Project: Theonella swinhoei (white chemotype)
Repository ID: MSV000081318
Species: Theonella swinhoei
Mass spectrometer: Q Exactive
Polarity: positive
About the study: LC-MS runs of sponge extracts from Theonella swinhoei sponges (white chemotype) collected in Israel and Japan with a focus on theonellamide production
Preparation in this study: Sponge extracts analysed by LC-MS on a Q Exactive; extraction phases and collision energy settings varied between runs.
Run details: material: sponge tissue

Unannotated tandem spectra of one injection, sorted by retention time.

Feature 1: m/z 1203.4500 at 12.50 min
mz[308.1256]=100
mz[683.1804]=88
mz[665.1697]=66
mz[407.1933]=58
mz[797.2568]=58
mz[280.1306]=49
mz[603.2578]=36
mz[717.3274]=36
mz[1018.3906]=34
mz[1016.3834]=30

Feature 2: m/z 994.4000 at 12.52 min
mz[697.1973]=100
mz[683.1810]=91
mz[811.2761]=68
mz[797.2596]=67
mz[717.3344]=64
mz[731.3506]=61
mz[589.2766]=46
mz[617.2721]=44
mz[575.2608]=43
mz[603.2562]=39

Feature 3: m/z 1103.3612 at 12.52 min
mz[1018.3828]=100
mz[1019.3859]=51
mz[1017.3875]=40
mz[1016.3827]=16
mz[92.1066]=3

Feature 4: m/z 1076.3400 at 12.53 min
mz[1018.3825]=100
mz[1017.3882]=61
mz[1019.3833]=50
mz[1016.3859]=46
mz[1044.3931]=13
mz[1045.3987]=5
mz[1018.1808]=5
mz[828.4056]=3
mz[909.2275]=3
mz[539.8835]=3

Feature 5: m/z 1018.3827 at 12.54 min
mz[1018.3821]=100
mz[1016.3841]=8
mz[990.3865]=3
mz[991.3888]=2
mz[962.3926]=1
mz[1000.3724]=1
mz[989.3872]=1
mz[1016.5764]=1
mz[946.4014]=1
mz[1001.3604]=1

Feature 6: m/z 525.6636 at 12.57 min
mz[184.0730]=100
mz[185.0765]=24
mz[186.0778]=18
mz[173.0704]=7
mz[104.1070]=6
mz[225.9678]=6
mz[86.0971]=3
mz[371.2762]=3
mz[174.0541]=3
mz[146.0597]=3

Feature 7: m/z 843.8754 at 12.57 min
mz[520.2063]=100
mz[344.1263]=84
mz[201.1052]=53
mz[667.2739]=48
mz[229.0996]=40
mz[742.3110]=39
mz[521.2101]=31
mz[153.1020]=30
mz[743.3127]=30
mz[760.3280]=29

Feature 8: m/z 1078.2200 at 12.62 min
mz[1078.2172]=100
mz[1042.2406]=65
mz[1043.2451]=31
mz[1041.2413]=20
mz[1040.2438]=15
mz[1019.3875]=7
mz[1018.3860]=7
mz[1076.2206]=5
mz[969.2822]=2
mz[849.4086]=2

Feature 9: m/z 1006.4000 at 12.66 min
mz[683.1818]=100
mz[697.1964]=98
mz[811.2748]=78
mz[797.2593]=72
mz[717.3360]=68
mz[731.3516]=65
mz[575.2606]=56
mz[589.2762]=54
mz[617.2701]=46
mz[603.2551]=43

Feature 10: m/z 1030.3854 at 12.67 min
mz[1030.3849]=100
mz[1028.3846]=6
mz[92.0998]=4
mz[115.0870]=3
mz[173.0710]=3
mz[685.1819]=2
mz[575.2619]=2
mz[270.1218]=2
mz[969.4427]=2
mz[718.3329]=2

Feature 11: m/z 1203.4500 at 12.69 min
mz[308.1251]=100
mz[683.1812]=76
mz[407.1936]=66
mz[665.1699]=50
mz[797.2603]=49
mz[280.1302]=46
mz[717.3353]=30
mz[575.2587]=25
mz[603.2551]=24
mz[669.1644]=22

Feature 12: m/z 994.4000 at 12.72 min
mz[683.1813]=100
mz[797.2606]=69
mz[717.3338]=61
mz[575.2603]=43
mz[603.2552]=41
mz[798.2628]=32
mz[655.1864]=31
mz[718.3349]=30
mz[684.1840]=30
mz[665.1703]=22

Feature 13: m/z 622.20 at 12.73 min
mz[573.2117]=100
mz[572.2131]=55
mz[573.7131]=53
mz[572.7136]=41
mz[532.2491]=31
mz[545.2173]=30
mz[532.7517]=25
mz[574.2139]=23
mz[544.2181]=22
mz[564.2067]=17

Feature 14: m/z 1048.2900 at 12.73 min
mz[589.2759]=100
mz[115.0867]=95
mz[417.2133]=66
mz[270.1234]=64
mz[590.2814]=59
mz[173.0712]=53
mz[617.2690]=47
mz[399.2020]=42
mz[165.1380]=40
mz[221.1283]=40

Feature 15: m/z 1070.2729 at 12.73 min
mz[1070.2705]=100
mz[1042.2698]=7
mz[575.2606]=6
mz[92.0990]=6
mz[403.1968]=3
mz[1068.2883]=3
mz[115.0865]=3
mz[603.2510]=2
mz[1034.3258]=2
mz[657.1803]=2

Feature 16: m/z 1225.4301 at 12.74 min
mz[1225.4296]=100
mz[1145.4727]=39
mz[1031.3932]=39
mz[1041.3779]=37
mz[1127.4558]=33
mz[1146.4756]=22
mz[1207.4198]=22
mz[1032.3982]=21
mz[1128.4596]=19
mz[1042.3810]=17

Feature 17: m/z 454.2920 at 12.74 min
mz[184.0730]=100
mz[58.0658]=39
mz[313.2728]=10
mz[185.0760]=6
mz[69.0453]=4
mz[104.1073]=2

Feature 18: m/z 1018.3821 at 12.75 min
mz[1018.3815]=100
mz[1016.3792]=8
mz[990.3907]=5
mz[92.1071]=3
mz[289.9495]=1
mz[311.3717]=1
mz[142.1306]=1

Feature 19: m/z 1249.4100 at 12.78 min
mz[1249.4084]=100
mz[1247.4086]=24
mz[1147.4623]=23
mz[1148.4672]=11
mz[1146.4655]=8
mz[1145.4653]=6
mz[1043.3782]=6
mz[92.1072]=5
mz[104.1074]=3
mz[1044.3751]=2

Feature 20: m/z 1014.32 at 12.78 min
mz[1014.3307]=100
mz[978.3456]=14
mz[977.3470]=11
mz[976.3479]=10
mz[1012.3212]=8
mz[979.3348]=5
mz[799.2578]=2
mz[954.4938]=2
mz[258.3145]=1
mz[180.8908]=1

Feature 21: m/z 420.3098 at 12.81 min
mz[85.0289]=100
mz[420.3097]=95
mz[60.0816]=25
mz[80.9483]=21
mz[341.2658]=19
mz[95.0860]=13
mz[81.0704]=12
mz[135.1170]=12
mz[121.1011]=12
mz[67.0549]=11

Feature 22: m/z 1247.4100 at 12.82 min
mz[1247.4092]=100
mz[1145.4724]=11
mz[1146.4657]=9
mz[1147.4650]=6
mz[1148.4535]=3
mz[1243.3892]=3
mz[368.2798]=2
mz[753.7133]=2
mz[584.1994]=2
mz[382.0906]=1

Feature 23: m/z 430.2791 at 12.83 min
mz[221.1168]=100
mz[395.2418]=78
mz[85.0288]=36
mz[219.0859]=25
mz[396.2452]=22
mz[277.1792]=21
mz[222.1201]=16
mz[278.1821]=4
mz[203.1063]=3
mz[175.1118]=3

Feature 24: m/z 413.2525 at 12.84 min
mz[221.1169]=100
mz[85.0289]=76
mz[395.2421]=51
mz[219.0861]=18
mz[222.1201]=14
mz[396.2452]=13
mz[277.1793]=11
mz[175.1116]=8
mz[203.1063]=7
mz[83.0495]=4

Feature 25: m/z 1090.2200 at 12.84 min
mz[1090.2206]=100
mz[92.0993]=10
mz[819.1229]=4
mz[104.1073]=4
mz[1063.2438]=4
mz[548.9730]=4
mz[251.0576]=3
mz[504.4907]=3
mz[238.0956]=3
mz[165.8902]=3

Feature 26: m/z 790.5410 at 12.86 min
mz[126.0549]=100
mz[96.0447]=54
mz[432.3821]=47
mz[467.4181]=46
mz[611.4600]=45
mz[406.4062]=43
mz[415.3564]=41
mz[468.4066]=32
mz[92.0997]=30
mz[433.3731]=27

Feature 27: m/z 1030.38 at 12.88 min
mz[1030.3866]=100
mz[92.1063]=7
mz[163.8479]=3
mz[335.0818]=3

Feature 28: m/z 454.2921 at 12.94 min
mz[184.0731]=100
mz[104.1073]=38
mz[58.0659]=38
mz[454.2896]=7
mz[185.0765]=7
mz[313.2730]=7
mz[69.0453]=6
mz[436.2810]=6
mz[86.0972]=5
mz[92.0999]=2

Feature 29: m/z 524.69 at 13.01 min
mz[184.0731]=100
mz[185.0767]=22
mz[524.6864]=11
mz[496.6902]=10
mz[104.1073]=8
mz[497.1902]=6
mz[495.6902]=6
mz[453.6544]=6
mz[186.0773]=5
mz[452.6515]=4

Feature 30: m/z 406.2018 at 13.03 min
mz[212.1178]=100
mz[406.2019]=23
mz[213.1210]=16
mz[313.1447]=6
mz[195.0913]=4
mz[80.9483]=4
mz[94.0657]=2

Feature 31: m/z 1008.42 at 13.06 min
mz[683.1808]=100
mz[717.3341]=80
mz[797.2598]=77
mz[697.1959]=76
mz[731.3496]=54
mz[811.2759]=52
mz[603.2561]=46
mz[575.2600]=39
mz[718.3381]=38
mz[589.2759]=37

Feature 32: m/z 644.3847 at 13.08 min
mz[285.2418]=100
mz[211.2053]=28
mz[286.2451]=18
mz[303.2524]=9
mz[145.0494]=8
mz[91.0393]=7
mz[163.0597]=6
mz[85.0289]=4
mz[283.0186]=4
mz[212.2092]=4

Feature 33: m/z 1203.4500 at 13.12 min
mz[308.1245]=100
mz[697.1958]=53
mz[280.1303]=47
mz[393.1780]=46
mz[683.1797]=45
mz[665.1705]=39
mz[811.2773]=35
mz[679.1848]=32
mz[407.1935]=31
mz[717.3328]=18

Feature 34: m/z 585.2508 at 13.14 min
mz[585.2508]=100
mz[295.1150]=33
mz[395.1669]=31
mz[313.1253]=25
mz[481.2030]=16
mz[413.1781]=15
mz[309.1306]=14
mz[499.2165]=13
mz[104.1074]=13
mz[381.1529]=12

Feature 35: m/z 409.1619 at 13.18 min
mz[409.1624]=100
mz[263.0683]=3
mz[317.2482]=3
mz[80.9484]=1
mz[184.0744]=1
mz[335.2573]=1
mz[213.1226]=1
mz[69.0706]=1
mz[107.9672]=1
mz[278.0948]=1

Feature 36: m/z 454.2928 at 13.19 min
mz[184.0732]=100
mz[104.1074]=74
mz[58.0660]=73
mz[69.0453]=15
mz[313.2728]=14
mz[436.2809]=11
mz[454.2932]=10
mz[80.9485]=8
mz[314.2763]=5
mz[413.2661]=4

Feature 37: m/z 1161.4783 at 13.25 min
mz[1161.4779]=100
mz[1159.4803]=11
mz[1133.4799]=2
mz[92.1066]=1
mz[1105.4827]=1
mz[1143.4757]=1
mz[921.3389]=1
mz[104.1080]=1
mz[979.6473]=1

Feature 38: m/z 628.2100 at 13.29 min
mz[580.2202]=100
mz[579.2196]=60
mz[579.7212]=46
mz[539.2562]=39
mz[552.2245]=31
mz[580.7213]=31
mz[574.2487]=19
mz[571.2162]=19
mz[574.7462]=17
mz[551.2222]=16

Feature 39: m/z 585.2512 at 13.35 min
mz[325.2734]=100
mz[585.2534]=49
mz[184.0735]=32
mz[104.1074]=30
mz[326.2758]=20
mz[499.2129]=12
mz[367.1351]=11
mz[381.1514]=7
mz[92.0994]=6
mz[327.1407]=6

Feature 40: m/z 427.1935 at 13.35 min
mz[427.1931]=100
mz[323.1458]=60
mz[285.2419]=50
mz[223.0939]=34
mz[227.0888]=34
mz[313.1252]=18
mz[286.2458]=16
mz[324.1500]=9
mz[327.1393]=8
mz[237.1100]=8

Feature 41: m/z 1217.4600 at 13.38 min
mz[308.1254]=100
mz[697.1987]=58
mz[407.1937]=57
mz[280.1305]=55
mz[679.1875]=47
mz[811.2750]=47
mz[421.2098]=40
mz[683.1824]=36
mz[665.1693]=29
mz[731.3533]=23

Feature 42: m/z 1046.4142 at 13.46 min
mz[1046.4121]=100
mz[92.1071]=11
mz[1044.4177]=8
mz[104.1071]=5
mz[935.0030]=4
mz[575.5915]=4
mz[969.7021]=4
mz[1005.5693]=4
mz[392.4346]=3
mz[616.1311]=3

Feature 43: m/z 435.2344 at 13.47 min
mz[435.2348]=100
mz[379.1719]=20
mz[380.1753]=3
mz[379.1228]=1
mz[107.9669]=1

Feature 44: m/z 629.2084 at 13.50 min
mz[580.2203]=100
mz[579.2211]=71
mz[580.7213]=68
mz[579.7227]=50
mz[539.2581]=36
mz[581.2225]=33
mz[574.2482]=29
mz[552.2258]=27
mz[539.7601]=25
mz[552.7259]=22

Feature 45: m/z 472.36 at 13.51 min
mz[472.3627]=100
mz[429.2008]=42
mz[435.2053]=12
mz[411.1885]=10
mz[430.2036]=10
mz[73.0291]=2
mz[240.0985]=2
mz[133.0851]=2
mz[436.2070]=2
mz[285.1317]=2

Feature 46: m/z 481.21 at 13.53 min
mz[341.2680]=100
mz[184.0731]=80
mz[435.2048]=38
mz[436.2082]=10
mz[104.1073]=8
mz[335.1528]=7
mz[327.2888]=7
mz[481.2100]=7
mz[95.0859]=5
mz[185.0767]=4

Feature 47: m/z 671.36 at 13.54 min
mz[233.1128]=100
mz[187.1074]=44
mz[169.0970]=38
mz[142.0862]=23
mz[545.3932]=12
mz[573.3873]=10
mz[234.1161]=8
mz[574.3942]=8
mz[133.0858]=8
mz[499.3893]=4

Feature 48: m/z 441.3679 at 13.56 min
mz[115.0867]=100
mz[70.0658]=17
mz[285.2419]=12
mz[405.3470]=9
mz[423.3567]=6
mz[116.0903]=6
mz[116.0708]=5
mz[133.0971]=4
mz[387.3372]=4
mz[441.3675]=3

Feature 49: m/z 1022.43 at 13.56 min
mz[731.3506]=100
mz[697.1957]=99
mz[811.2721]=78
mz[589.2780]=55
mz[617.2698]=50
mz[732.3608]=48
mz[699.1960]=48
mz[812.2825]=38
mz[698.1976]=30
mz[813.2713]=28

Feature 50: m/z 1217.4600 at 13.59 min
mz[308.1253]=100
mz[697.1975]=95
mz[679.1881]=87
mz[407.1942]=71
mz[280.1299]=63
mz[811.2763]=61
mz[731.3513]=37
mz[651.1909]=35
mz[617.2690]=31
mz[589.2762]=20

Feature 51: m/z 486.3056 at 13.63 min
mz[395.2058]=100
mz[339.1434]=73
mz[173.0807]=52
mz[323.1846]=47
mz[267.1221]=39
mz[191.0912]=38
mz[396.2090]=21
mz[313.2733]=16
mz[219.1737]=15
mz[340.1462]=13

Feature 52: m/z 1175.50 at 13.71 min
mz[1175.4940]=100
mz[1173.4913]=11
mz[795.3131]=3
mz[246.2570]=3
mz[104.1072]=3

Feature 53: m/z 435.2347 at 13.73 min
mz[435.2345]=100
mz[379.1716]=19
mz[341.1916]=1
mz[219.8240]=1
mz[80.9485]=1
mz[107.9669]=1

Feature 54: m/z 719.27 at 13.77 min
mz[563.5029]=100
mz[564.5071]=54
mz[577.5140]=51
mz[409.0236]=46
mz[576.5055]=26
mz[578.5196]=20
mz[565.5086]=12
mz[237.0102]=10
mz[391.0128]=7
mz[239.2371]=7

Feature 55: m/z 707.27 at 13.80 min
mz[409.0235]=100
mz[237.0104]=20
mz[391.0133]=14
mz[299.2579]=13
mz[133.0856]=12
mz[410.0277]=11
mz[205.1075]=3
mz[117.0912]=3
mz[177.1115]=2
mz[329.0576]=2

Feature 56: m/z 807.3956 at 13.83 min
mz[733.3295]=100
mz[715.3187]=94
mz[263.1422]=89
mz[705.3354]=72
mz[120.0809]=63
mz[302.1529]=55
mz[716.3215]=47
mz[734.3306]=44
mz[150.0580]=33
mz[592.2481]=32

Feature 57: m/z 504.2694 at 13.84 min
mz[461.2267]=100
mz[462.2302]=26
mz[443.2160]=20
mz[215.1794]=6
mz[444.2192]=6
mz[381.2603]=5
mz[504.2668]=5
mz[233.1900]=5
mz[341.2675]=5
mz[184.0726]=4

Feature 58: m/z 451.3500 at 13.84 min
mz[311.2575]=100
mz[451.3499]=86
mz[58.0659]=13
mz[297.2413]=9
mz[73.0290]=4
mz[89.0602]=3
mz[95.0861]=2
mz[133.0862]=2

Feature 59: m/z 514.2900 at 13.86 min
mz[104.1073]=100
mz[455.2164]=92
mz[98.9845]=39
mz[456.2194]=26
mz[261.0367]=20
mz[109.0286]=16
mz[146.9815]=16
mz[86.0970]=12
mz[127.0390]=10
mz[163.0599]=9

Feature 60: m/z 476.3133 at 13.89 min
mz[168.0782]=100
mz[336.2913]=12
mz[335.2592]=12
mz[169.0820]=5
